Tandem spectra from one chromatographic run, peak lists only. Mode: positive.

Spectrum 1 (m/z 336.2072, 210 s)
(86.0936,118), (98.0605,71), (120.0807,903), (121.0836,80), (126.0583,58), (132.1006,999), (133.1012,108), (167.1147,122), (171.1476,874), (172.1538,84), (195.1076,266), (197.1285,104), (199.1422,551), (212.1355,56), (217.1314,185), (245.1262,136), (266.1880,66), (279.1569,173), (294.1847,89), (296.1948,155), (314.1890,146), (315.1868,153)

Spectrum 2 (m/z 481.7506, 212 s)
(120.0797,999), (121.0815,103), (143.1159,70), (171.1102,233), (199.1051,96), (217.1319,196), (218.1340,36), (223.1068,816), (224.1090,84), (227.1003,337), (228.1034,59), (229.1516,120), (245.1264,176), (246.1255,43), (268.1624,55), (298.1679,38), (322.1696,43), (326.1699,199), (359.1833,39), (387.2379,70), (415.2226,86), (471.2195,57)

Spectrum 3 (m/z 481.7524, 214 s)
(116.0637,181), (116.0770,113), (120.0796,961), (169.0935,133), (171.1102,146), (178.1232,120), (195.1152,119), (199.0986,120), (211.1451,179), (217.1290,242), (223.1058,999), (227.1017,211), (228.1268,118), (229.1539,407), (230.1421,131), (245.1246,355), (253.1312,128), (268.1636,126), (326.1654,173), (344.1714,113), (387.2375,166), (479.2648,174)

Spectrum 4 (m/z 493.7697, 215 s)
(116.0698,999), (136.0770,185), (171.1500,160), (200.1489,70), (217.1317,154), (229.1523,419), (235.1433,273), (245.1304,150), (261.1212,52), (263.1382,429), (264.1380,68), (286.1728,86), (337.2254,86), (338.2216,45), (362.2010,96), (365.2198,107), (366.2109,45), (377.1685,59), (383.2275,143), (384.2286,44), (399.1995,154), (480.2782,66)

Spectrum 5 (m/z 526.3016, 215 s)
(116.0703,148), (169.0757,80), (171.0943,200), (181.0960,171), (183.1517,118), (215.1404,351), (225.1299,70), (227.1515,112), (229.1075,70), (229.1519,236), (230.1471,75), (244.1271,77), (245.1170,74), (251.1525,81), (268.1439,72), (284.1751,132), (312.1680,224), (395.2232,119), (396.2368,106), (413.2135,145), (524.2894,115), (526.3022,999)

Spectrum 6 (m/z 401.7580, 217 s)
(116.0697,520), (166.0604,162), (185.0617,119), (213.0844,131), (213.1260,136), (216.0553,120), (218.1215,131), (221.1045,175), (223.1466,265), (229.1542,999), (230.1588,227), (234.1215,204), (249.1031,185), (251.1526,325), (252.1498,161), (257.1244,133), (261.1827,122), (281.2307,129), (324.2192,141), (362.1570,140), (364.2360,131), (376.1870,173)

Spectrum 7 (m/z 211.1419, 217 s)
(86.0981,268), (149.0566,117), (149.1349,78), (164.1027,187), (177.1281,109), (192.1028,183), (211.1390,999)

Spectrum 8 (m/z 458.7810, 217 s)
(116.0658,72), (178.1271,39), (184.0755,116), (186.0884,47), (195.0998,38), (200.1392,53), (211.1451,48), (213.1227,52), (223.1562,55), (229.0965,153), (229.1519,999), (230.1586,166), (244.1046,48), (245.1390,39), (251.1480,50), (257.1276,38), (260.1544,38), (347.1873,81), (348.1583,47), (365.1938,129), (366.1843,57), (458.7878,66)

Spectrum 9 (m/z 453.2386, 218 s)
(86.0977,398), (116.0671,392), (120.0821,282), (143.1069,258), (166.0841,840), (210.1515,223), (217.1318,376), (225.0663,352), (227.1023,285), (229.1548,999), (230.1588,432), (235.1449,320), (236.1360,387), (237.1561,207), (244.1272,497), (245.1250,465), (251.1548,231), (265.1533,290), (268.1615,344), (348.0869,207), (352.1899,263), (397.1885,212)

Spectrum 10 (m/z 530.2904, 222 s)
(110.0719,106), (115.0809,56), (116.0668,126), (155.0790,76), (169.1332,92), (183.1456,72), (188.0686,138), (197.1254,63), (215.1388,443), (217.1278,59), (226.1169,106), (229.1530,999), (230.1565,195), (244.1291,105), (245.1118,72), (251.1493,63), (264.1343,58), (302.1414,68), (314.1891,51), (325.1807,91), (337.2300,75), (530.2949,307)

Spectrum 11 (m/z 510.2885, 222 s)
(86.0950,211), (105.0667,96), (116.0676,194), (117.0700,97), (120.0791,97), (183.1356,95), (199.1171,107), (200.1308,134), (217.1317,147), (227.1054,121), (229.1529,260), (230.1551,104), (245.1076,172), (282.1441,999), (283.1501,167), (326.2161,153), (341.2294,159), (367.2381,112), (395.2237,773), (396.1962,97), (396.2282,172), (455.2516,142)

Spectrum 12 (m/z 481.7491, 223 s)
(116.0733,609), (120.0797,821), (154.0873,192), (183.1441,227), (185.1267,222), (195.1141,275), (197.1179,205), (223.1062,999), (228.1068,171), (229.1521,977), (230.1532,178), (245.1241,336), (257.1260,178), (263.1374,329), (292.1118,185), (298.1786,183), (299.1060,175), (299.1679,200), (311.1750,246), (342.1749,178), (366.1621,175), (471.2349,361)

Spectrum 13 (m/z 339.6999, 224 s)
(86.0915,38), (105.0356,51), (116.0699,999), (117.0689,123), (166.0656,33), (169.0791,31), (173.1270,31), (185.1056,166), (195.0944,43), (212.1170,637), (213.0798,31), (213.1206,187), (257.1286,54), (280.1728,45), (325.1462,69), (325.1962,139), (338.1175,33)

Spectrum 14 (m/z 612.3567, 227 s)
(116.0677,278), (199.1413,999), (227.1026,306), (229.1378,396), (230.1106,448), (245.1169,741), (286.1785,206), (298.2129,559), (299.2113,208), (310.2096,194), (326.1762,384), (342.1768,286), (344.1791,861), (345.1883,240), (399.2102,270), (428.2050,188), (437.2500,190), (454.2356,236), (455.2119,336), (472.2369,222), (583.3212,354), (584.3201,200)

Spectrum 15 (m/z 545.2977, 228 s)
(116.0676,201), (136.0738,103), (155.0795,103), (173.1282,362), (201.1236,259), (202.1208,179), (211.1043,135), (229.1503,999), (230.1106,97), (230.1566,131), (240.1602,95), (245.1244,161), (261.1254,139), (286.1730,153), (300.1877,264), (301.1790,143), (326.2020,174), (383.2312,394), (384.2334,168), (385.2268,115), (422.2340,127), (463.2501,278)

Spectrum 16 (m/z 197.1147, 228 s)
(98.0599,173), (123.0918,999), (136.0751,183), (149.1048,863), (169.1304,361), (179.0903,167), (181.1026,230)

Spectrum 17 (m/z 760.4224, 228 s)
(212.1033,170), (217.1291,198), (227.0998,292), (229.1118,172), (229.1516,571), (230.1105,348), (244.1271,999), (245.1165,259), (261.1603,245), (264.1375,199), (265.1919,194), (268.1673,175), (293.1801,411), (294.1798,231), (344.1785,663), (360.1935,608), (361.1927,251), (527.2810,479), (583.3237,190), (588.2902,234), (758.4073,412), (760.4237,534)

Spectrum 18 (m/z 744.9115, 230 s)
(169.1324,323), (183.1489,122), (197.1244,114), (215.1324,83), (227.0972,130), (229.1526,999), (230.1127,100), (230.1523,179), (233.1273,98), (241.0830,98), (244.1272,216), (245.1172,109), (302.1501,75), (338.1304,107), (343.1554,92), (344.1868,195), (345.1795,87), (409.2058,120), (437.1998,170), (550.2861,242), (607.3110,93), (632.3168,99)

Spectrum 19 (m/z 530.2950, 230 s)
(118.0853,60), (127.0824,50), (132.0977,50), (154.0857,49), (183.1032,55), (185.1674,52), (215.1396,120), (229.1506,999), (230.1518,107), (245.1084,103), (263.1360,75), (273.1245,60), (279.1120,50), (283.0969,51), (286.1476,74), (298.1025,50), (302.2160,51), (357.1942,53), (427.2361,55), (467.2114,64), (528.3541,88), (530.2944,383)

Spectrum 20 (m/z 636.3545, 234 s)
(116.0681,326), (166.0869,289), (169.1346,208), (171.1517,208), (183.1419,199), (199.0974,203), (199.1326,145), (217.1312,204), (226.1155,225), (229.1521,999), (244.1322,203), (245.1125,400), (262.1674,158), (314.1707,274), (326.2043,282), (327.1718,158), (408.2111,161), (455.2060,147), (455.2749,178), (492.2124,168), (583.3263,345), (584.3110,165)

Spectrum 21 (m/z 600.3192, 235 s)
(116.0719,424), (183.1423,373), (211.1387,325), (229.1564,999), (230.1238,261), (233.1276,261), (244.1301,226), (245.1142,240), (247.1179,554), (248.1146,224), (263.1328,221), (275.1127,586), (310.2206,264), (344.1638,280), (360.1877,810), (372.1488,378), (464.2492,216), (485.2493,298), (486.2411,221), (486.2638,242), (553.3360,234), (600.3226,445)

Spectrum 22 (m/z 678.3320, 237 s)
(116.0681,121), (120.0797,131), (183.1491,273), (184.1451,121), (211.1420,563), (229.1538,392), (230.1103,90), (240.0479,180), (244.1172,100), (245.1094,228), (258.0598,540), (325.1363,999), (326.1317,193), (326.2058,467), (327.2122,88), (344.1786,140), (353.1343,443), (354.1261,93), (450.1813,94), (563.2700,150), (584.3173,105), (678.3403,667)

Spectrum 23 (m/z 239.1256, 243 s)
(105.0356,559), (106.0357,130), (120.0800,190), (123.0727,193), (163.0491,285), (163.0757,999), (163.8894,49), (164.0829,200), (169.0837,60), (237.1969,130)

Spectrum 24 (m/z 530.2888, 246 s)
(120.0727,99), (133.0842,96), (136.0743,82), (190.1223,87), (211.1428,79), (215.1367,119), (229.1513,999), (230.1508,126), (233.1514,81), (244.1271,156), (247.0840,81), (255.1062,101), (265.0756,91), (265.1652,102), (273.1384,251), (280.1324,106), (288.1008,79), (376.2184,93), (400.2129,126), (434.2177,93), (449.2851,79), (530.2961,225)

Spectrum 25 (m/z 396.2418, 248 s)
(86.1028,194), (160.0543,170), (166.0490,179), (186.1041,176), (204.1203,234), (209.1401,182), (213.1160,155), (227.1691,155), (229.1260,179), (229.1535,999), (230.1509,289), (240.1139,222), (264.1518,188), (280.1468,237), (288.1343,182), (298.2050,194), (304.2796,219), (325.1995,307), (334.1257,149), (353.1943,179), (362.1613,155), (365.1739,179)

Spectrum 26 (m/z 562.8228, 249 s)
(118.0878,382), (120.0771,221), (147.0873,256), (168.0946,253), (171.1456,477), (195.0981,231), (199.1396,999), (200.1431,430), (208.0614,225), (208.1066,275), (217.1126,329), (227.0962,471), (229.1602,329), (245.1284,569), (262.1105,225), (298.1826,221), (326.1969,272), (344.1600,449), (344.1866,490), (455.2711,247), (486.2695,218), (525.3113,319)

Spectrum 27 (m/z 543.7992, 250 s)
(116.0691,999), (117.0684,216), (120.0770,297), (143.0458,224), (165.1341,212), (200.1400,212), (207.1138,575), (213.0659,220), (222.0896,216), (226.1165,347), (228.1353,413), (229.1544,864), (233.1304,274), (247.1251,224), (267.1104,312), (312.1407,255), (337.2292,247), (381.2341,231), (386.1650,251), (396.2502,239), (487.2248,243), (530.2847,251)

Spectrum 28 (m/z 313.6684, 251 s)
(86.0866,139), (91.0554,119), (93.0651,219), (116.0607,180), (130.0888,125), (155.1265,144), (178.0462,166), (179.0693,161), (180.1028,139), (183.1416,133), (195.1384,105), (200.1581,302), (206.0540,139), (208.0922,117), (239.1037,114), (250.1574,208), (255.0816,117), (273.1321,999), (274.1393,136), (301.0894,97), (301.1234,436), (302.1328,105)

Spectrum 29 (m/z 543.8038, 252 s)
(116.0333,48), (116.0697,999), (117.0762,36), (183.1507,50), (211.1460,40), (215.1317,33), (229.1534,272), (230.1154,52), (230.1577,39), (233.1148,44), (233.1405,130), (245.1005,83), (261.1319,114), (262.1391,35), (337.1715,35), (358.1884,47), (365.1628,32), (386.1766,31)

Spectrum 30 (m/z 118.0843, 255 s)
(118.0602,207), (118.0869,999), (118.3067,48), (118.4048,72)

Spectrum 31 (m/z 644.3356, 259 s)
(104.0533,94), (227.1189,119), (229.1140,98), (229.1532,999), (230.1594,70), (245.1318,67), (255.1144,118), (255.1337,115), (256.1035,131), (257.1194,97), (263.1348,87), (283.1036,185), (340.1836,150), (344.1660,101), (360.1992,141), (380.1623,71), (385.1980,58), (416.1841,101), (493.2662,60), (494.2452,101), (606.3354,76), (644.3279,231)

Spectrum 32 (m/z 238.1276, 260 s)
(107.0683,561), (117.0898,999), (163.0720,520), (176.1030,903), (177.1201,780), (195.0851,602), (209.1390,588), (219.1379,862), (235.0162,397)

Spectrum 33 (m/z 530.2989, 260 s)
(101.0571,247), (148.0767,290), (155.0779,197), (166.0612,247), (169.0790,204), (191.0696,193), (191.1501,183), (211.1120,233), (211.1428,193), (229.1521,999), (257.0341,193), (267.1362,197), (286.1771,183), (302.1436,236), (303.1455,222), (365.0763,186), (366.2083,304), (372.1913,183), (398.1674,369), (457.2390,215), (481.2508,236), (517.3356,193)

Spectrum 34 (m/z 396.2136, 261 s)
(96.0081,92), (103.0397,90), (104.0475,133), (183.1408,94), (184.1348,96), (229.1530,999), (230.1568,135), (231.1254,158), (257.0700,123), (258.0574,170), (269.1189,133), (280.1421,143), (303.9876,88), (304.1131,137), (307.1240,94), (315.1643,111), (325.1425,315), (327.1358,135), (353.1288,303), (354.1356,246), (358.0753,96), (377.2025,96)

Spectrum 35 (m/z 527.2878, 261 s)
(152.0560,87), (155.0675,90), (159.0996,84), (174.0975,110), (188.0389,106), (200.0671,736), (216.1254,128), (217.1324,103), (218.1320,96), (229.1520,999), (230.1448,103), (241.0973,89), (245.1119,106), (263.0492,89), (271.1423,369), (273.1321,110), (299.1042,146), (299.1419,924), (300.1404,275), (302.1534,92), (312.1715,115), (399.1935,106)

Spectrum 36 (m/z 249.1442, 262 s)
(111.0392,235), (213.0366,217), (249.1410,999)

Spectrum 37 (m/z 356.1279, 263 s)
(109.0540,294), (167.0563,294), (172.1400,231), (185.0432,212), (185.0628,266), (185.1190,168), (209.1392,219), (213.1036,262), (219.0835,188), (229.1330,235), (253.1192,168), (269.0552,176), (273.0042,223), (293.1196,168), (297.1137,223), (308.1414,408), (309.1237,239), (310.0723,266), (310.1203,615), (327.0019,208), (354.2313,259), (356.1284,999)

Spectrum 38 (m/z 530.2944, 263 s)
(102.0549,121), (103.0670,101), (174.1344,99), (217.1168,119), (229.1495,999), (230.1539,231), (233.0144,95), (236.1311,95), (245.1392,110), (255.1113,140), (256.1909,110), (263.1275,123), (273.1345,145), (274.1279,106), (284.1179,144), (299.1374,95), (303.1623,121), (327.1268,132), (376.2227,106), (402.2043,106), (514.1976,102), (530.2985,535)

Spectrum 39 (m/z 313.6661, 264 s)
(86.0988,58), (97.0655,38), (110.0746,38), (116.0443,45), (116.0696,999), (117.0718,172), (163.0699,34), (176.1129,41), (188.0480,63), (205.0668,95), (206.0514,131), (208.0630,34), (211.1428,92), (229.1619,67), (232.1252,37), (242.1449,51), (245.0627,82), (273.1328,657), (274.1346,60), (301.1275,527), (302.0853,36), (302.1241,115)

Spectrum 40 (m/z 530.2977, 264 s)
(88.0364,186), (127.0744,183), (127.0877,276), (155.0857,161), (177.0995,171), (178.1110,202), (183.1488,236), (195.1407,267), (196.9958,217), (229.1531,999), (230.0560,164), (230.1576,273), (245.1280,261), (256.1356,164), (256.1628,174), (302.1472,195), (303.2303,205), (368.1234,174), (376.2072,189), (383.1185,168), (394.1292,183), (491.1620,199)

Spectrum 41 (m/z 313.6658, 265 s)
(87.0933,32), (115.9945,32), (116.0693,999), (117.0736,159), (149.9427,33), (162.1332,49), (173.1077,32), (183.1490,142), (188.0465,36), (189.0432,41), (206.0290,30), (206.0536,34), (211.1467,76), (231.1267,41), (273.1345,362), (274.1299,123), (276.1822,30), (295.1284,60), (301.0870,73), (301.1283,271)

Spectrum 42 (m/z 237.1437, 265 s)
(117.0882,84), (118.0824,99), (161.0736,207), (198.1331,149), (219.0452,89), (221.1501,87), (237.1426,999)

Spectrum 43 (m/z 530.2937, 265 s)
(90.0611,136), (160.0438,190), (168.1599,136), (170.0717,141), (177.1042,187), (188.0697,125), (229.1562,999), (230.1166,225), (264.0898,130), (274.1610,149), (299.0909,144), (299.1373,128), (364.1810,138), (368.1717,239), (381.1891,168), (392.0963,152), (393.1962,201), (492.3363,133), (493.2207,130), (512.2954,130), (528.3732,176), (530.2904,608)

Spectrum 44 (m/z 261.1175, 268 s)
(105.0713,495), (118.0717,479), (142.9465,239), (147.0997,636), (225.0449,446), (233.1618,363), (237.1200,999), (239.8727,256), (243.0918,371), (244.1028,107)

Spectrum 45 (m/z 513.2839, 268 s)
(120.0677,135), (171.1487,171), (184.0704,118), (187.0685,126), (187.1092,148), (197.1352,120), (206.1774,113), (229.1122,109), (240.1794,111), (244.1348,128), (245.1104,999), (253.1132,107), (263.0934,103), (269.1005,111), (283.1062,186), (283.1746,120), (308.1340,163), (309.1704,111), (314.1836,124), (455.2648,255), (468.2399,148), (511.1518,122)

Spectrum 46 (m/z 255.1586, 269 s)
(83.0728,283), (109.1032,214), (137.0931,198), (167.1392,129), (173.1284,210), (185.0730,226), (195.1321,433), (196.1429,275), (197.0853,178), (197.1279,263), (198.1308,182), (199.0940,166), (230.0440,311), (255.1579,999)

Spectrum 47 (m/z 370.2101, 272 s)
(132.0971,83), (160.0407,43), (166.0936,37), (178.0369,39), (178.0603,112), (183.1411,73), (184.1472,43), (188.0475,116), (206.0533,116), (211.1450,55), (212.1415,37), (217.0708,41), (229.1541,783), (230.1493,53), (231.1567,104), (255.1228,44), (273.1328,999), (274.0653,35), (274.1381,331), (301.1256,531), (302.1324,186), (303.1317,40)

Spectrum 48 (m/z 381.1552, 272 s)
(105.0349,120), (160.0402,162), (175.0612,98), (178.0580,164), (185.0669,115), (206.0582,127), (230.1548,133), (231.1175,135), (234.1038,164), (244.1281,100), (245.1073,115), (273.1369,322), (274.1375,184), (277.1068,102), (294.1789,95), (308.1212,104), (334.0850,104), (344.1867,200), (349.1989,155), (354.1232,120), (362.0739,127), (381.1510,999)

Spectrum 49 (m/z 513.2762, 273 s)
(133.0924,152), (158.0802,268), (174.1260,243), (199.1340,273), (209.0853,149), (214.1551,177), (229.1488,243), (245.1075,999), (246.0912,180), (246.1209,273), (259.1490,157), (267.1814,187), (276.9323,162), (295.1547,324), (295.1761,480), (296.1639,301), (336.1291,149), (341.2108,157), (392.2207,157), (455.2648,162), (456.2328,149), (486.2540,243)

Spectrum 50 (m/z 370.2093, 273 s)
(116.0740,72), (132.0984,55), (178.0482,112), (183.1466,91), (189.0442,55), (206.0613,95), (212.1504,56), (223.1812,66), (229.1528,999), (257.0687,48), (263.0970,49), (273.1290,852), (274.1301,115), (299.1674,49), (301.0838,76), (301.1249,258), (302.0919,66), (302.1278,247), (329.2151,61), (345.1303,81), (349.0222,48), (368.1154,67)

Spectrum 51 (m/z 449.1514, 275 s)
(130.0767,318), (142.0845,236), (175.0141,223), (194.9070,195), (201.1124,227), (221.0780,223), (283.0799,164), (283.2314,223), (301.1445,254), (314.0559,227), (318.1400,186), (336.9900,195), (337.0242,413), (337.1821,236), (338.0240,182), (352.1458,291), (393.0273,177), (393.0796,999), (394.0670,549), (395.0981,291), (407.2050,227), (413.1259,177)

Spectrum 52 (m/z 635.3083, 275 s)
(229.1469,411), (232.1270,433), (233.1068,300), (239.0242,239), (244.0736,248), (244.1270,345), (245.1030,239), (258.0962,256), (293.1854,300), (297.1952,296), (349.1524,292), (357.1794,999), (358.1851,517), (376.2132,252), (380.1655,292), (390.2260,336), (443.1870,239), (475.2373,239), (520.2389,477), (523.2525,416), (552.2410,252), (635.3090,252)

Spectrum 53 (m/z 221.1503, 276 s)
(89.7737,149), (97.5187,61), (221.1517,999)

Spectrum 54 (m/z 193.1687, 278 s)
(132.1027,54), (136.0753,65), (148.0627,66), (175.0653,92), (193.1671,999)

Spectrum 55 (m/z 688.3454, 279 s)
(211.1444,447), (229.1546,262), (238.0330,158), (240.0749,503), (250.0550,244), (268.0715,516), (326.1732,254), (326.2099,841), (327.2073,285), (335.1535,999), (336.1616,206), (363.1272,186), (363.1507,270), (364.1352,178), (425.1858,158), (431.2883,168), (460.1907,231), (546.2493,170), (573.2634,264), (574.2665,282), (685.3289,150), (688.3415,224)

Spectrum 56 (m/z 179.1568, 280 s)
(119.0492,236), (123.0897,999), (124.0914,377), (153.1220,191), (159.0826,211), (172.9616,146)

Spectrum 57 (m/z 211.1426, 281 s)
(86.0394,40), (86.0988,30), (110.0567,30), (110.0727,13), (123.0905,46), (129.0167,38), (140.9841,26), (141.1403,12), (169.0774,44), (182.0993,26), (183.1458,122), (184.1442,29), (211.1410,999)

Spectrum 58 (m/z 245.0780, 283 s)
(98.0602,92), (121.0704,66), (143.9008,66), (167.9902,48), (169.0972,93), (189.1169,84), (222.0134,36), (245.0744,999)

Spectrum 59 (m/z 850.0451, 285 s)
(167.0823,66), (195.0133,62), (244.9229,61), (246.9173,67), (248.9130,92), (262.0417,76), (267.9076,73), (326.1895,64), (440.0009,61), (482.0080,67), (503.9393,62), (563.9612,132), (587.3027,67), (635.9628,61), (655.9810,80), (675.9691,117), (676.0057,86), (695.9886,65), (807.9215,127), (808.0014,999), (808.9934,107), (850.0383,344)

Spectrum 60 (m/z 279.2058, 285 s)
(137.1310,235), (149.0196,195), (155.0833,300), (201.1183,210), (211.0186,188), (213.1598,181), (233.1295,195), (237.8754,83), (243.2030,80), (261.1903,861), (272.9905,87), (279.2040,999)

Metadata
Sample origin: Staphylococcus warneri
Acquired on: maXis
Preparation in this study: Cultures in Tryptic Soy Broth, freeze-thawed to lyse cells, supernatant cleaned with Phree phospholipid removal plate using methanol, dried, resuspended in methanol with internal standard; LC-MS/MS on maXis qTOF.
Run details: material: bacterial culture supernatant extract; setting: healthy human skin isolate; extract: methanol; medium: Tryptic Soy Broth
Title: Staphylococcus healthy skin isolates
MassIVE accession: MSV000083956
